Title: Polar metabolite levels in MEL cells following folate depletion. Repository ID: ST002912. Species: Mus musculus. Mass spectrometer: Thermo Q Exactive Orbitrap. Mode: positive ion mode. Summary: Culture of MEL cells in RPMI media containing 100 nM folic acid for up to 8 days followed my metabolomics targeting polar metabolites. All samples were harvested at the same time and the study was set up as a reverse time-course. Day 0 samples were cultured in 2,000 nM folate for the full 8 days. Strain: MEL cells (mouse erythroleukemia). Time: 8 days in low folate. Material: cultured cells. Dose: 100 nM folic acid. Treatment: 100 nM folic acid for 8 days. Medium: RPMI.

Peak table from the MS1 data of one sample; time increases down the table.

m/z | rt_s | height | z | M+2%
227.175 | 354 | 9.6e4 | - | -
122.081 | 354 | 7.8e4 | - | -
133.133 | 354 | 7.5e4 | - | -
300.120 | 354 | 7.3e4 | - | -
131.053 | 354 | 6.2e4 | - | -
165.087 | 355 | 2.5e5 | - | -
252.108 | 355 | 2.0e5 | - | -
115.061 | 355 | 1.7e5 | - | -
168.138 | 355 | 1.6e5 | - | -
273.119 | 355 | 1.4e5 | - | -
231.097 | 355 | 8.2e4 | - | -
128.058 | 357 | 2.0e5 | - | -
132.096 | 357 | 2.0e5 | - | -
162.069 | 357 | 1.8e5 | - | -
238.105 | 357 | 1.3e5 | - | -
206.040 | 357 | 1.0e5 | - | -
139.113 | 357 | 9.7e4 | - | -
138.055 | 357 | 9.4e4 | - | -
238.116 | 357 | 8.0e4 | - | -
207.124 | 357 | 6.9e4 | - | -
285.108 | 357 | 5.8e4 | - | -
417.040 | 358 | 1.2e5 | - | -
116.045 | 358 | 9.9e4 | - | -
141.123 | 358 | 8.0e4 | - | -
106.086 | 358 | 7.9e4 | - | -
228.142 | 358 | 7.5e4 | - | -
139.018 | 358 | 7.2e4 | - | -
184.133 | 358 | 6.0e4 | - | -
116.071 | 359 | 7.6e5 | - | -
145.050 | 359 | 7.4e5 | - | -
87.100 | 359 | 5.3e5 | - | -
126.054 | 359 | 4.8e5 | - | -
370.233 | 359 | 3.3e5 | - | -
84.044 | 359 | 2.6e5 | - | -
274.089 | 359 | 1.6e5 | - | -
252.102 | 359 | 1.3e5 | - | -
128.070 | 359 | 1.0e5 | - | -
383.202 | 359 | 9.8e4 | - | -
91.743 | 359 | 9.6e4 | - | -
113.048 | 359 | 8.4e4 | - | -
86.097 | 359 | 7.7e4 | - | -
141.066 | 359 | 6.8e4 | - | -
203.183 | 359 | 6.5e4 | - | -
147.076 | 359 | 5.7e4 | - | -
517.421 | 359 | 5.7e4 | - | -
290.123 | 359 | 5.7e4 | - | -
132.097 | 361 | 2.9e5 | - | -
184.058 | 361 | 2.1e5 | - | -
469.436 | 361 | 1.9e5 | 1 | -
228.123 | 361 | 1.2e5 | - | -
195.038 | 361 | 1.1e5 | - | -
132.061 | 361 | 9.2e4 | - | -
227.103 | 361 | 6.7e4 | - | -
195.088 | 361 | 6.2e4 | - | -
329.142 | 361 | 6.0e4 | - | -
167.154 | 362 | 4.2e5 | - | -
132.107 | 362 | 2.7e5 | - | -
173.056 | 362 | 2.4e5 | - | -
304.150 | 362 | 1.9e5 | 1 | -
134.106 | 362 | 1.9e5 | - | -
358.980 | 362 | 1.5e5 | - | -
128.076 | 362 | 1.4e5 | - | -
100.112 | 362 | 8.1e4 | - | -
160.181 | 362 | 7.8e4 | - | -
810.598 | 362 | 6.3e4 | - | -
299.110 | 362 | 6.0e4 | - | -
544.346 | 362 | 6.0e4 | - | -
163.073 | 364 | 1.0e5 | - | -
250.051 | 364 | 1.0e5 | - | -
132.142 | 364 | 9.0e4 | - | -
117.139 | 364 | 8.4e4 | - | -
314.146 | 364 | 7.6e4 | - | -
257.153 | 364 | 7.2e4 | - | -
155.107 | 364 | 6.8e4 | - | -
242.175 | 364 | 6.5e4 | - | -
371.237 | 364 | 6.3e4 | - | -
162.131 | 364 | 6.0e4 | - | -
291.070 | 364 | 7.9e4 | - | -
137.046 | 365 | 3.6e5 | - | -
139.114 | 365 | 1.2e5 | - | -
247.166 | 365 | 1.0e5 | - | -
138.122 | 365 | 9.4e4 | - | -
377.251 | 365 | 8.2e4 | - | -
813.683 | 365 | 8.1e4 | - | -
735.571 | 365 | 6.6e4 | - | -
125.107 | 365 | 6.3e4 | - | -
425.301 | 365 | 6.2e4 | - | -
200.092 | 365 | 6.0e4 | - | -
458.275 | 365 | 5.7e4 | - | -
203.103 | 367 | 3.5e5 | - | -
132.108 | 367 | 2.0e5 | - | -
366.187 | 367 | 1.7e5 | - | -
133.099 | 367 | 1.3e5 | - | -
198.112 | 367 | 1.0e5 | - | -
252.119 | 367 | 7.4e4 | - | -
190.107 | 368 | 4.9e5 | - | -
269.088 | 368 | 2.3e5 | - | -
258.108 | 368 | 7.4e4 | - | -
174.160 | 368 | 7.0e4 | - | -
129.139 | 370 | 7.7e4 | - | -
